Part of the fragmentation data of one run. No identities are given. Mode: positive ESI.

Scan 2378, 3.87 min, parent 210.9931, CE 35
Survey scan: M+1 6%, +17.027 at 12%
41.027 / 27, 41.038 / 37, 43.020 / 32, 45.949 / 29, 55.054 / 55, 67.054 / 100, 69.921 / 32, 93.069 / 36, 95.085 / 81, 107.085 / 38

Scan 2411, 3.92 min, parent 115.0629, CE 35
43.029 / 9, 44.049 / 100, 45.046 / 14, 45.053 / 83, 115.063 / 7

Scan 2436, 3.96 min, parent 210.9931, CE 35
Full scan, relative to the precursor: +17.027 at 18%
43.018 / 54, 55.054 / 100, 57.976 / 38, 81.070 / 75, 95.042 / 49, 95.085 / 72, 142.061 / 43

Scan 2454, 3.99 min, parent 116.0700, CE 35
44.049 / 100, 44.051 / 25, 58.960 / 34, 102.047 / 28, 114.004 / 27

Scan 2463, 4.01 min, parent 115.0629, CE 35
43.029 / 8, 44.049 / 100, 45.046 / 12, 45.053 / 82, 115.063 / 11

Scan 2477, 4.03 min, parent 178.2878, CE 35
57.949 / 28, 69.033 / 45, 76.085 / 26, 91.054 / 43, 135.099 / 32, 135.891 / 26, 137.045 / 100, 147.987 / 29

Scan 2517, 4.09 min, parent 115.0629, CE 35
43.029 / 7, 44.049 / 100, 45.046 / 12, 45.053 / 77, 115.063 / 8

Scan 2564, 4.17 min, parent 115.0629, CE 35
43.029 / 8, 44.049 / 100, 45.046 / 14, 45.053 / 70, 115.063 / 8

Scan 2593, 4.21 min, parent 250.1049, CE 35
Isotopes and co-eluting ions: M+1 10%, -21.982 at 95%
44.049 / 18, 114.066 / 100

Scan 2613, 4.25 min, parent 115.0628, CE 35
43.029 / 9, 44.049 / 100, 45.046 / 10, 45.053 / 79, 115.063 / 9

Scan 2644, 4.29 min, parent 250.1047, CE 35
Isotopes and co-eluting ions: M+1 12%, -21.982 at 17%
44.049 / 15, 114.066 / 100

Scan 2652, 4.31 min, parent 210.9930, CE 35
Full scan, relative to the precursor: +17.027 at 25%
43.018 / 98, 51.925 / 36, 55.054 / 90, 67.054 / 100, 69.013 / 45, 81.070 / 79, 95.085 / 98, 151.123 / 57, 160.840 / 46

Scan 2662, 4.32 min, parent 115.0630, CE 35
43.029 / 7, 44.049 / 100, 45.046 / 10, 45.053 / 65, 115.063 / 5

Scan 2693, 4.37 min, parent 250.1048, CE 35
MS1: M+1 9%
44.049 / 15, 114.066 / 100

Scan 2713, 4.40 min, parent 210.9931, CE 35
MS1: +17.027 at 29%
43.018 / 100, 52.924 / 46, 55.054 / 70, 57.070 / 48, 67.054 / 64, 81.070 / 95, 95.060 / 51, 95.085 / 80, 109.101 / 62, 149.875 / 48, 151.123 / 47

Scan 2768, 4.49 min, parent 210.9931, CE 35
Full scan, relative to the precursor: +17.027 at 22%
43.018 / 45, 49.033 / 29, 55.054 / 87, 67.054 / 78, 79.054 / 33, 81.070 / 76, 83.094 / 25, 91.054 / 42, 95.085 / 100, 137.841 / 31, 151.123 / 29, 196.949 / 28

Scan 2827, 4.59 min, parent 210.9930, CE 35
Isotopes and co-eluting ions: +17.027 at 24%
43.018 / 100, 55.054 / 62, 59.049 / 36, 67.054 / 93, 79.054 / 27, 81.070 / 93, 82.073 / 35, 95.060 / 42, 95.085 / 84, 105.069 / 28, 109.101 / 46, 122.061 / 27, 124.835 / 28, 154.922 / 28, 198.249 / 31

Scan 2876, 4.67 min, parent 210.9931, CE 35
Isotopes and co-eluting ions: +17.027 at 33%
43.018 / 46, 55.054 / 50, 57.070 / 39, 67.054 / 100, 69.070 / 33, 81.044 / 37, 81.070 / 66, 95.085 / 73, 109.101 / 47, 133.938 / 31

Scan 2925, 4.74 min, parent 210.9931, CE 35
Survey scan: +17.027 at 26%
43.018 / 56, 53.024 / 38, 55.054 / 80, 59.060 / 50, 62.074 / 40, 67.054 / 88, 69.070 / 41, 70.065 / 43, 79.054 / 50, 81.070 / 91, 90.000 / 37, 93.070 / 52, 95.085 / 100, 105.070 / 48, 109.101 / 37, 178.076 / 40, 195.169 / 47

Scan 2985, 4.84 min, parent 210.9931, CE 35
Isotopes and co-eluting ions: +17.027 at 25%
43.018 / 69, 55.054 / 78, 57.070 / 39, 59.060 / 40, 67.054 / 100, 81.045 / 43, 81.069 / 67, 95.085 / 86, 114.088 / 39, 170.901 / 45, 178.215 / 35

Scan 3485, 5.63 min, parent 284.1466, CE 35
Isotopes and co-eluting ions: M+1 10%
59.060 / 100, 152.057 / 23

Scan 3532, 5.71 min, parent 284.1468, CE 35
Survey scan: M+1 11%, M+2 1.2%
59.060 / 100, 152.056 / 23

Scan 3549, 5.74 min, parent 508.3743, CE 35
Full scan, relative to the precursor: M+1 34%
59.060 / 100, 104.107 / 6, 184.073 / 4

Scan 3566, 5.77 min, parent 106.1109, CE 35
45.033 / 36, 45.057 / 39, 53.961 / 39, 58.065 / 37, 60.081 / 100, 61.084 / 43, 94.037 / 38, 106.111 / 90

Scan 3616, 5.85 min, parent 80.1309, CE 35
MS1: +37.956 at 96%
44.046 / 19, 52.953 / 11, 60.074 / 26, 62.088 / 100

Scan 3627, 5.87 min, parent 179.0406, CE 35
45.033 / 50, 71.952 / 47, 109.070 / 48, 110.091 / 44, 120.081 / 100

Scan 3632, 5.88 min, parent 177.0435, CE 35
44.049 / 46, 45.033 / 49, 50.029 / 33, 50.906 / 34, 69.093 / 34, 124.975 / 32, 134.096 / 100

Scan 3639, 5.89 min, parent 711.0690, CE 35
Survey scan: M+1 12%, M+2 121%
71.037 / 15, 88.063 / 9, 177.043 / 100, 179.040 / 65, 181.037 / 7, 283.049 / 54, 285.047 / 69, 287.044 / 19, 336.053 / 13, 338.050 / 27, 340.047 / 10

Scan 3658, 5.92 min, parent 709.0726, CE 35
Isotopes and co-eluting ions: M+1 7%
71.037 / 10, 88.063 / 6, 177.043 / 100, 179.040 / 27, 230.047 / 5, 283.049 / 61, 285.047 / 38, 336.053 / 18, 338.050 / 15

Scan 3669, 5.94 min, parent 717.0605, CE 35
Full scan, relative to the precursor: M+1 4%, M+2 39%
71.037 / 12, 73.034 / 7, 88.063 / 5, 90.060 / 5, 177.043 / 43, 179.040 / 100, 181.037 / 61, 183.034 / 7, 234.041 / 7, 283.049 / 6, 285.046 / 51, 287.044 / 73, 289.041 / 38, 291.038 / 6, 338.050 / 9, 340.047 / 23, 342.044 / 20, 344.041 / 6

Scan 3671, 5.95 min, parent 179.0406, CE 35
45.033 / 97, 50.725 / 87, 50.930 / 85, 64.469 / 76, 73.028 / 100, 75.861 / 73, 83.180 / 74

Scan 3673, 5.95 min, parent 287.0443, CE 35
52.029 / 82, 77.068 / 77, 81.082 / 81, 109.872 / 86, 182.035 / 100, 184.229 / 91

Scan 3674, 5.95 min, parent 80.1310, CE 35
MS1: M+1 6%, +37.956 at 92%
44.046 / 42, 55.070 / 18, 62.088 / 100, 76.049 / 16

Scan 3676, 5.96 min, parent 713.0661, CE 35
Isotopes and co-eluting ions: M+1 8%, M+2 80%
177.043 / 90, 179.040 / 100, 181.037 / 24, 283.049 / 17, 285.046 / 43, 287.044 / 23, 336.053 / 8, 338.050 / 31, 340.047 / 24, 342.043 / 5

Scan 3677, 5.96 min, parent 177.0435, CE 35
42.750 / 67, 46.177 / 100, 53.783 / 73, 65.078 / 73, 69.922 / 74, 93.745 / 78, 100.588 / 82, 114.701 / 77, 116.285 / 66, 125.205 / 80, 137.506 / 78

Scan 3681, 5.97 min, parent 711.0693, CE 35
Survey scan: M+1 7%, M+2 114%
177.043 / 100, 179.040 / 64, 181.038 / 6, 283.050 / 24, 285.047 / 36, 287.044 / 10, 336.053 / 13, 338.050 / 26, 340.047 / 9

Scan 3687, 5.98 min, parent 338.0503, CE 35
71.037 / 100, 73.034 / 88, 88.063 / 80, 136.058 / 67, 182.009 / 70, 191.007 / 73, 217.845 / 74, 278.097 / 76

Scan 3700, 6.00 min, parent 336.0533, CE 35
54.080 / 45, 89.059 / 100, 141.163 / 48, 196.010 / 47

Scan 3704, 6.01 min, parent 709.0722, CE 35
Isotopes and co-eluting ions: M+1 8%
71.037 / 11, 88.063 / 6, 177.043 / 100, 179.040 / 31, 230.046 / 5, 283.049 / 62, 285.046 / 39, 336.052 / 17, 338.049 / 15

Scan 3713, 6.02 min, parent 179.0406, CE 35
45.012 / 46, 66.038 / 49, 73.028 / 100, 102.926 / 46

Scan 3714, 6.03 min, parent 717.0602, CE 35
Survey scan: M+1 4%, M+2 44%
71.037 / 10, 73.034 / 6, 88.063 / 4, 177.043 / 41, 179.040 / 100, 181.037 / 50, 183.034 / 7, 234.040 / 4, 283.049 / 6, 285.047 / 44, 287.044 / 64, 289.041 / 32, 291.038 / 5, 338.050 / 11, 340.047 / 22, 342.044 / 19, 344.041 / 5

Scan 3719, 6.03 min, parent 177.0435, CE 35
41.274 / 80, 45.033 / 85, 50.725 / 76, 50.727 / 79, 60.261 / 77, 62.296 / 76, 62.394 / 71, 63.555 / 67, 64.295 / 87, 64.482 / 73, 71.301 / 68, 77.227 / 70, 92.129 / 74, 126.346 / 72, 170.021 / 100, 172.261 / 79, 173.489 / 74

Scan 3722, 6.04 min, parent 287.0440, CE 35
81.975 / 84, 103.041 / 87, 104.899 / 100, 109.140 / 92, 200.216 / 97, 201.205 / 95

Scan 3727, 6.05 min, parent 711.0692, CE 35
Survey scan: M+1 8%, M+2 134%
71.037 / 13, 88.063 / 7, 177.043 / 100, 179.040 / 60, 181.037 / 7, 230.047 / 4, 232.043 / 4, 283.049 / 46, 285.046 / 63, 287.043 / 15, 336.053 / 14, 338.050 / 30, 340.047 / 11

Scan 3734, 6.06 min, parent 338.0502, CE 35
50.170 / 48, 60.912 / 47, 71.037 / 69, 84.288 / 59, 97.833 / 49, 144.607 / 63, 149.586 / 59, 149.598 / 90, 149.609 / 92, 149.622 / 91, 149.632 / 59, 149.644 / 56, 178.291 / 78, 188.275 / 47, 233.644 / 67, 253.104 / 100

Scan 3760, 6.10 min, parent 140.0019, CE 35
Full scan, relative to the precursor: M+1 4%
56.965 / 35, 57.935 / 90, 68.049 / 41, 96.044 / 100, 98.984 / 73, 123.092 / 50

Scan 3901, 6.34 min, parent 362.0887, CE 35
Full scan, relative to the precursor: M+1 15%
59.060 / 100, 264.268 / 6, 277.104 / 4

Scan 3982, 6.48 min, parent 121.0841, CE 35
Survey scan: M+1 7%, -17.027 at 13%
56.049 / 5, 77.038 / 4, 78.042 / 17, 79.045 / 10, 92.057 / 8, 93.061 / 18, 94.073 / 7, 95.049 / 7, 95.076 / 11, 96.052 / 25, 97.055 / 14, 104.057 / 8, 105.061 / 100, 106.048 / 4, 107.051 / 4

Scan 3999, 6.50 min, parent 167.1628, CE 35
79.054 / 5, 94.073 / 7, 104.057 / 35, 121.084 / 100

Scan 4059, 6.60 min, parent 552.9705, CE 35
62.889 / 24, 86.096 / 38, 109.953 / 29, 140.068 / 34, 174.869 / 31, 203.171 / 28, 269.099 / 100, 525.177 / 31

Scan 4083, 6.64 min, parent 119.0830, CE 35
58.065 / 69, 59.068 / 100, 59.073 / 39, 60.076 / 55

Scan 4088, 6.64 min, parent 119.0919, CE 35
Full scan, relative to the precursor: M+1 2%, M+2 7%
58.065 / 66, 59.068 / 89, 59.073 / 34, 60.076 / 53, 119.089 / 100

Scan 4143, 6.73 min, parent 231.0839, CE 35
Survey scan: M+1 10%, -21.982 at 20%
118.086 / 17, 135.029 / 8, 173.078 / 7, 231.083 / 100

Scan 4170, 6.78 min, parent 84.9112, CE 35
42.034 / 1, 43.018 / 4, 43.037 / 1, 56.049 / 1, 84.911 / 100

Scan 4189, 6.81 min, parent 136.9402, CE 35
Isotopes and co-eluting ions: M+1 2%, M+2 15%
67.054 / 100, 83.014 / 70, 87.973 / 80, 92.057 / 93, 94.065 / 79, 110.895 / 70

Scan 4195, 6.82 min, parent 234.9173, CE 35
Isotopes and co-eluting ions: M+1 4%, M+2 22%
86.096 / 100, 136.940 / 60

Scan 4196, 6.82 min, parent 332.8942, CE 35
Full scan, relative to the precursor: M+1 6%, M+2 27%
136.940 / 100

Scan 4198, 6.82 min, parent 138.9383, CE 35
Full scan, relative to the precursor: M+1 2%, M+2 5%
40.961 / 100

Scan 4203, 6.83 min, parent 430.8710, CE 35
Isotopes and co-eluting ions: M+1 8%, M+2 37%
136.940 / 100, 234.917 / 35

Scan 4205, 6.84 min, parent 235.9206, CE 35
58.065 / 4, 86.096 / 100, 87.099 / 7, 137.943 / 4

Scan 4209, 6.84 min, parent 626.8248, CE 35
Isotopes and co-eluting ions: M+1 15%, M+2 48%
136.940 / 100, 234.917 / 65, 332.894 / 37

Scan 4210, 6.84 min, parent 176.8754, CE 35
45.033 / 9, 52.041 / 9, 73.050 / 7, 80.951 / 7, 81.993 / 8, 104.032 / 9, 110.147 / 8, 176.875 / 100

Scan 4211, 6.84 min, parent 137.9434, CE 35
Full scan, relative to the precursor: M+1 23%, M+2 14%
40.763 / 93, 42.120 / 75, 43.728 / 73, 46.441 / 71, 47.340 / 78, 47.518 / 86, 49.525 / 70, 50.379 / 76, 51.021 / 100, 56.631 / 75, 57.503 / 86, 64.070 / 79, 71.798 / 75, 80.147 / 79, 92.221 / 75, 110.993 / 85, 131.405 / 84, 132.484 / 76

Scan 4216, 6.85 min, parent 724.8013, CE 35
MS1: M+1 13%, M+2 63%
136.940 / 100, 234.917 / 77, 332.894 / 76, 430.870 / 8

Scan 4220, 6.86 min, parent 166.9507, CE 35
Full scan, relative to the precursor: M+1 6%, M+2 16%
40.961 / 18, 52.955 / 11, 66.078 / 10, 92.978 / 11, 94.073 / 16, 103.054 / 13, 104.057 / 29, 121.084 / 100, 163.988 / 11

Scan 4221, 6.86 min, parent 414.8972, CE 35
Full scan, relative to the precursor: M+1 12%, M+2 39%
136.940 / 100, 218.943 / 23, 234.917 / 12

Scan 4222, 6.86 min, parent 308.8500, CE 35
112.895 / 100, 136.940 / 5

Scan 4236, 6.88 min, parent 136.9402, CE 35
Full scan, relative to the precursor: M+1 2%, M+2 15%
55.070 / 74, 75.050 / 78, 81.099 / 100, 93.042 / 87, 98.876 / 91

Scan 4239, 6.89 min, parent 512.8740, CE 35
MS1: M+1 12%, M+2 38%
136.940 / 100, 218.943 / 19, 234.917 / 37, 316.920 / 12

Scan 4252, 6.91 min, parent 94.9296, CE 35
41.038 / 20, 53.038 / 28, 54.034 / 64, 67.054 / 33, 68.049 / 30, 79.041 / 34, 94.929 / 100

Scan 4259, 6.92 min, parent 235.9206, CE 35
58.065 / 5, 86.096 / 100, 87.099 / 8

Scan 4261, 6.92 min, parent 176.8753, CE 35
118.086 / 60, 132.020 / 100, 133.024 / 54, 176.875 / 62

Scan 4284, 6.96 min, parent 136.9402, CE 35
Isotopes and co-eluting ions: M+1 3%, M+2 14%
54.986 / 41, 65.038 / 62, 72.098 / 40, 91.054 / 56, 92.057 / 43, 94.065 / 100, 135.153 / 45

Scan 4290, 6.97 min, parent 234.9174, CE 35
86.096 / 100

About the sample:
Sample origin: Homo sapiens
Acquired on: Thermo Orbitrap Fusion Lumos Tribrid
Method: HILIC positive
Material: bone marrow serum
Treatment: CD19 CAR T cell therapy
Clinical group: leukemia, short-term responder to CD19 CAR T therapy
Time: day 28 after CAR T infusion
Run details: sample source: Bone marrow serum
Title: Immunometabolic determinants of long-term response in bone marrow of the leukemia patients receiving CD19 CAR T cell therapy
